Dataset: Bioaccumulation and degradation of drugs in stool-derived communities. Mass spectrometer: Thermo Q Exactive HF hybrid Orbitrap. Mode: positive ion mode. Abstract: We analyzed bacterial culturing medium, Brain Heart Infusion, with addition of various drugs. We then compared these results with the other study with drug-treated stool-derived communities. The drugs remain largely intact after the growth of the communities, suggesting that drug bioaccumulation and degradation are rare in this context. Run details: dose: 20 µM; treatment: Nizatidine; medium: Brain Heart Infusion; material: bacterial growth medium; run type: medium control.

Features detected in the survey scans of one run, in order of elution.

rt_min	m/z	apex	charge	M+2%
0.34	116.107	4.5e6	-	-
0.34	72.081	3.2e6	-	-
0.34	464.723	3.0e6	-	-
0.34	115.123	2.9e6	-	-
0.34	140.962	2.3e6	-	-
0.34	233.915	2.0e6	-	-
0.34	142.959	2.0e6	1	9
0.34	111.969	1.8e6	-	-
0.34	366.798	1.7e6	-	-
0.34	235.913	1.5e6	-	-
0.34	88.076	1.5e6	-	-
0.34	98.097	1.2e6	-	-
0.34	110.522	1.2e6	-	-
0.34	95.974	9.7e5	-	-
0.34	104.107	9.5e5	-	-
0.34	156.150	9.5e5	-	-
0.34	137.107	7.8e5	-	-
0.34	125.107	6.8e5	-	-
0.34	368.794	6.8e5	-	-
0.34	466.724	6.4e5	-	-
0.34	314.850	6.3e5	-	-
0.34	147.977	6.0e5	-	-
0.34	114.964	5.7e5	-	-
0.34	129.102	5.4e5	-	-
0.34	118.123	5.0e5	-	-
0.34	163.991	4.8e5	-	-
0.34	146.948	4.8e5	-	-
0.34	112.956	4.3e5	-	-
0.34	300.897	4.3e5	-	-
0.34	277.860	4.1e5	-	-
0.34	112.967	3.6e5	-	-
0.34	285.894	4.1e6	-	-
0.34	326.920	3.0e6	-	-
0.34	118.065	2.9e6	-	-
0.34	336.803	2.6e6	-	-
0.34	223.989	2.5e6	-	-
0.34	181.988	2.2e6	-	-
0.34	194.154	2.0e6	-	-
0.34	145.954	1.6e6	-	-
0.34	303.904	1.5e6	-	-
0.34	72.938	1.5e6	-	-
0.34	364.798	1.5e6	1	-
0.34	286.892	1.3e6	-	-
0.34	407.825	1.3e6	-	-
0.34	145.979	1.2e6	-	-
0.34	107.071	1.1e6	-	-
0.34	100.932	1.0e6	-	-
0.34	313.144	1.0e6	-	-
0.34	116.972	9.6e5	-	-
0.34	128.951	9.0e5	-	-
0.34	291.885	8.8e5	-	-
0.34	130.967	8.2e5	-	-
0.34	177.980	8.2e5	-	-
0.34	212.074	7.7e5	-	-
0.34	130.098	6.8e5	-	-
0.34	160.970	6.7e5	-	-
0.34	129.959	6.5e5	-	-
0.34	210.059	6.2e5	-	-
0.34	377.829	5.6e5	-	-
0.34	462.727	5.6e5	-	-
0.34	98.962	5.4e5	-	-
0.34	334.808	4.6e5	-	-
0.34	304.902	4.5e5	-	-
0.34	163.965	4.5e5	-	-
0.34	384.809	4.5e5	-	-
0.34	218.154	4.2e5	-	-
0.34	118.943	4.1e5	-	-
0.34	96.962	4.0e5	-	-
0.34	197.001	4.0e5	-	-
0.34	114.956	3.9e5	-	-
0.34	96.972	3.9e5	-	-
0.34	362.803	3.5e5	-	-
0.35	166.098	1.8e6	-	-
0.35	125.071	1.7e6	-	-
0.35	142.991	1.4e6	-	-
0.35	180.160	1.3e6	-	-
0.35	161.970	1.2e6	-	-
0.35	202.123	6.9e5	-	-
0.35	125.972	5.6e5	-	-
0.36	708.512	1.2e6	1	-
0.36	692.345	1.2e6	1	67
0.36	70.066	5.0e5	-	-
0.36	185.983	4.0e5	-	-
0.36	107.518	3.9e5	-	-
0.36	536.166	1.2e6	1	-
0.36	680.481	1.1e6	1	-
0.36	199.189	1.0e6	-	-
0.36	433.819	8.6e5	-	-
0.36	201.991	7.4e5	-	-
0.36	663.454	5.8e5	-	-
0.36	228.008	5.2e5	-	-
0.36	400.845	4.6e5	-	-
0.37	200.996	3.7e6	1	-
0.37	124.087	3.3e6	1	-
0.37	224.012	1.8e6	-	-
0.37	226.012	1.2e6	-	-
0.37	119.086	9.8e5	-	-
0.37	332.911	8.5e5	-	-
0.37	403.233	8.1e5	-	-
0.37	149.023	7.6e5	-	-
0.37	137.000	7.5e5	-	-
0.37	279.159	7.3e5	-	-
0.37	475.311	6.0e5	-	-
0.37	207.124	5.2e5	-	-
0.37	209.946	4.8e5	-	-
0.37	391.285	3.8e5	-	-
0.38	605.392	2.4e6	1	-
0.38	477.365	2.4e6	-	-
0.38	488.194	1.7e6	-	-
0.38	358.201	1.6e6	-	-
0.38	325.201	1.0e6	-	-
0.38	374.254	8.5e5	-	-
0.38	402.285	8.1e5	-	-
0.38	403.291	6.3e5	-	-
0.38	446.239	3.8e5	-	-
0.38	419.316	3.5e5	-	-
0.38	205.144	1.7e6	-	-
0.38	367.230	1.4e6	-	-
0.38	207.138	1.2e6	-	-
0.38	460.311	1.1e6	-	-
0.38	149.060	1.1e6	-	-
0.38	586.432	9.5e5	-	-
0.38	602.427	9.1e5	-	-
0.38	222.170	8.1e5	-	-
0.38	135.081	7.4e5	-	-
0.38	332.150	7.3e5	-	-
0.38	399.225	7.2e5	-	-
0.38	585.401	6.0e5	-	-
0.38	158.154	5.4e5	-	-
0.38	181.015	3.5e5	-	-
0.39	226.180	3.7e6	-	-
0.39	87.045	3.0e6	-	-
0.39	179.154	2.2e6	-	-
0.39	177.112	1.6e6	-	-
0.39	244.191	1.5e6	-	-
0.39	380.337	1.4e6	-	-
0.39	336.311	1.1e6	-	-
0.39	249.206	9.8e5	-	-
0.39	188.128	9.0e5	-	-
0.39	282.279	8.8e5	-	-
0.39	209.154	7.9e5	-	-
0.39	220.170	6.9e5	-	-
0.39	310.311	6.4e5	-	-
0.39	421.252	6.2e5	-	-
0.39	354.337	5.8e5	-	-
0.39	304.202	5.6e5	-	-
0.39	183.102	5.6e5	-	-
0.39	208.170	5.0e5	-	-
0.39	225.149	3.5e5	-	-
0.40	239.128	2.7e6	-	-
0.40	559.166	2.5e6	1	-
0.40	600.192	2.1e6	1	24
0.40	381.298	2.0e6	-	-
0.40	454.262	1.9e6	-	-
0.40	163.076	1.8e6	-	-
0.40	130.050	1.7e6	-	-
0.40	359.316	1.7e6	1	-
0.40	213.139	1.6e6	-	-
0.40	500.267	1.4e6	-	-
0.40	248.148	1.3e6	-	-
0.40	592.390	1.1e6	-	-
0.40	217.107	8.8e5	-	-
0.40	393.220	7.9e5	-	-
0.40	165.139	7.8e5	-	-
0.40	148.061	4.7e5	-	-
0.40	172.956	3.8e6	-	-
0.40	331.285	3.5e6	1	-
0.40	369.246	3.0e6	1	-
0.40	234.132	2.4e6	-	-
0.40	426.231	2.3e6	-	-
0.40	135.092	1.6e6	-	-
0.40	472.236	1.6e6	-	-
0.40	250.165	1.4e6	-	-
0.40	174.953	1.2e6	-	-
0.40	391.292	1.2e6	-	-
0.40	147.113	1.0e6	-	-
0.40	313.274	9.6e5	-	-
0.40	151.123	9.0e5	-	-
0.40	178.123	8.9e5	-	-
0.40	175.119	8.3e5	-	-
0.40	188.001	8.1e5	-	-
0.40	376.342	8.0e5	-	-
0.40	64.016	7.5e5	-	-
0.40	213.983	7.2e5	-	-
0.40	199.975	5.4e5	-	-
0.40	317.219	5.2e5	-	-
0.40	295.227	4.9e5	-	-
0.40	239.237	4.3e5	-	-
0.41	222.185	4.3e6	-	-
0.41	401.241	4.0e6	-	-
0.41	355.285	3.9e6	-	-
0.41	373.295	3.4e6	-	-
0.41	345.264	3.4e6	-	-
0.41	531.134	2.8e6	1	-
0.41	572.161	2.7e6	1	30
0.41	207.087	1.9e6	-	-
0.41	348.311	1.2e6	-	-
0.41	150.091	9.0e5	-	-
0.41	529.139	3.7e5	-	-
0.41	570.165	3.5e5	-	-
0.42	311.186	4.2e6	-	-
0.42	119.086	2.1e6	-	-
0.42	105.070	1.8e6	-	-
0.42	229.134	1.4e6	-	-
0.42	209.165	1.0e6	-	-
0.42	262.075	8.1e5	-	-
0.42	91.055	6.2e5	-	-
0.42	95.086	5.4e5	-	-
0.42	149.117	4.5e6	-	-
0.42	151.076	3.4e6	-	-
0.42	138.092	2.8e6	-	-
0.42	73.065	2.1e6	-	-
0.42	422.348	2.0e6	-	-
0.42	133.065	1.8e6	-	-
0.42	184.133	1.5e6	-	-
0.42	251.185	1.5e6	-	-
0.42	218.118	1.3e6	-	-
0.42	195.149	1.3e6	-	-
0.42	146.060	1.3e6	-	-
0.42	200.165	1.2e6	-	-
0.42	267.171	1.1e6	-	-
0.42	242.284	1.1e6	-	-
0.42	194.118	9.8e5	-	-
0.42	112.018	9.7e5	-	-
0.42	214.180	9.2e5	-	-
0.42	224.128	8.9e5	-	-
0.42	450.379	8.5e5	-	-
0.42	315.192	8.3e5	-	-
0.42	174.091	8.0e5	-	-
0.42	164.107	8.0e5	-	-
0.42	242.139	8.0e5	-	-
0.42	99.014	7.9e5	-	-
0.42	186.149	7.6e5	-	-
0.42	236.128	7.3e5	-	-
0.42	248.139	7.1e5	-	-
0.42	116.107	7.0e5	-	-
0.42	240.123	6.8e5	-	-
0.42	229.144	6.8e5	-	-
0.42	148.076	6.7e5	-	-
0.42	343.223	6.6e5	-	-
0.42	243.149	6.4e5	-	-
0.42	117.091	6.2e5	-	-
0.42	230.175	5.9e5	-	-
0.42	198.113	5.8e5	-	-
0.42	206.081	5.5e5	-	-
0.42	194.081	5.4e5	-	-
0.42	162.092	5.1e5	-	-
0.42	159.113	4.7e5	-	-
0.42	142.123	4.6e5	-	-
0.42	356.197	4.5e5	-	-
0.42	168.066	3.6e5	-	-
0.43	193.170	4.7e6	-	-
0.43	154.990	4.6e6	-	-
0.43	181.134	3.6e6	-	-
0.43	231.113	3.6e6	-	-
0.43	227.176	3.3e6	-	-
0.43	207.186	3.2e6	-	-
0.43	116.144	3.2e6	-	-
0.43	135.102	3.1e6	-	-
0.43	213.160	3.0e6	-	-
0.43	210.113	3.0e6	-	-
0.43	430.201	2.8e6	-	-
0.43	111.021	2.7e6	-	-
0.43	256.159	2.5e6	-	-
0.43	179.154	2.3e6	-	-
0.43	198.053	2.2e6	-	-
0.43	170.118	2.0e6	-	-
0.43	207.113	2.0e6	-	-
0.43	393.122	2.0e6	-	-
0.43	110.522	1.9e6	-	-
0.43	326.920	1.8e6	-	-
0.43	138.055	1.7e6	-	-
0.43	179.118	1.7e6	-	-
0.43	356.255	1.7e6	-	-
0.43	274.274	1.7e6	-	-
0.43	244.191	1.7e6	-	-
0.43	178.086	1.7e6	-	-
0.43	193.134	1.7e6	-	-
0.43	95.061	1.6e6	-	-
0.43	102.055	1.6e6	-	-
0.43	241.170	1.6e6	-	-
0.43	368.127	1.5e6	-	-
0.43	261.160	1.5e6	-	-
0.43	354.111	1.5e6	-	-
0.43	227.154	1.5e6	-	-
0.43	130.159	1.4e6	-	-
0.43	166.098	1.3e6	-	-
0.43	219.113	1.3e6	-	-
0.43	453.308	1.3e6	-	-
0.43	209.129	1.3e6	-	-
0.43	196.133	1.3e6	-	-
0.43	305.219	1.3e6	-	-
0.43	359.819	1.3e6	-	-
0.43	166.123	1.3e6	-	-
0.43	182.118	1.2e6	-	-
0.43	168.102	1.2e6	-	-
0.43	342.181	1.2e6	-	-
0.43	301.212	1.2e6	-	-
0.43	172.133	1.2e6	-	-
0.43	140.071	1.2e6	-	-
0.43	230.118	1.2e6	-	-
0.43	196.097	1.2e6	-	-
0.43	317.208	1.1e6	-	-
0.43	169.977	1.1e6	-	-
0.43	285.894	1.0e6	-	-
0.43	253.155	1.0e6	-	-
0.43	433.820	1.0e6	-	-
0.43	223.144	1.0e6	-	-
0.43	241.097	9.9e5	-	-
0.43	173.092	9.6e5	-	-
0.43	247.144	9.2e5	-	-
0.43	246.863	9.1e5	-	-
0.43	183.149	9.1e5	-	-
0.43	190.086	8.9e5	-	-
0.43	311.069	8.8e5	-	-
0.43	219.175	8.5e5	-	-
0.43	215.118	8.4e5	-	-
0.43	327.919	8.1e5	-	-
0.43	208.097	7.7e5	-	-
0.43	193.097	7.6e5	-	-
0.43	171.149	7.4e5	-	-
0.43	201.102	7.1e5	-	-
0.43	122.060	7.0e5	-	-
0.43	350.100	7.0e5	-	-
0.43	237.123	6.9e5	-	-
0.43	361.085	6.9e5	-	-
0.43	205.097	6.8e5	-	-
0.43	257.129	6.4e5	-	-
0.43	169.134	6.4e5	-	-
0.43	175.087	6.3e5	-	-
0.43	191.118	6.2e5	-	-
0.43	83.061	6.1e5	-	-
0.43	203.118	6.0e5	-	-
0.43	177.102	6.0e5	-	-
0.43	109.522	6.0e5	-	-
0.43	253.191	5.8e5	-	-
0.43	221.129	5.5e5	-	-
0.43	97.065	5.3e5	-	-
0.43	141.066	5.3e5	-	-
0.43	235.108	5.2e5	-	-
0.43	186.092	5.1e5	-	-
0.43	234.113	5.0e5	-	-
0.43	250.155	4.8e5	-	-
0.43	236.139	4.5e5	-	-
0.43	127.039	4.4e5	-	-
0.43	303.904	4.3e5	-	-
0.43	179.082	4.3e5	-	-
0.43	233.129	4.3e5	-	-
0.43	185.092	4.2e5	-	-
0.43	246.113	4.1e5	-	-
0.43	249.124	3.9e5	-	-
0.43	234.160	3.7e5	-	-
0.43	283.165	3.7e5	-	-
0.43	154.123	3.5e5	-	-
0.44	305.900	4.0e6	-	-
0.44	181.026	3.1e6	-	-
0.44	65.006	1.0e6	-	-
0.44	332.911	8.7e5	-	-
0.44	405.825	7.3e5	-	-
0.44	160.097	7.1e5	-	-
0.44	212.142	5.7e5	-	-
0.44	532.011	5.6e5	-	-
0.44	89.060	5.5e5	-	-
0.44	324.065	4.3e5	-	-
0.44	291.885	4.2e5	-	-
0.44	92.037	3.5e5	-	-
0.44	183.113	3.9e6	1	-
0.44	90.055	3.0e6	-	-
0.44	386.080	2.8e6	1	-
0.44	158.081	1.5e6	-	-
0.44	215.085	1.3e6	-	-
0.44	354.239	1.2e6	-	-
0.44	136.076	9.7e5	-	-
0.44	61.282	9.5e5	-	-
0.44	146.081	8.3e5	-	-
0.44	186.113	8.2e5	-	-
0.44	358.176	7.8e5	-	-
0.44	169.061	6.9e5	-	-
0.44	120.066	6.9e5	-	-
0.44	61.283	6.9e5	-	-
0.44	384.064	5.5e5	-	-
0.44	174.076	4.3e5	-	-
0.44	187.108	3.6e5	-	-
0.45	151.087	1.9e6	-	-
0.45	370.052	1.9e6	-	-
0.45	120.081	1.4e6	-	-
0.45	300.171	1.1e6	-	-
0.45	130.086	1.1e6	-	-
0.45	88.076	1.1e6	-	-
0.45	192.113	9.0e5	-	-
0.45	311.197	8.4e5	-	-
0.45	160.076	7.7e5	-	-
0.45	107.053	7.1e5	-	-
0.45	126.055	6.9e5	-	-
0.45	127.087	5.9e5	-	-
0.45	306.121	5.5e5	-	-
0.45	326.047	4.8e5	-	-
0.45	91.022	4.5e5	-	-
0.45	226.084	4.1e5	-	-
0.45	270.124	3.5e5	-	-
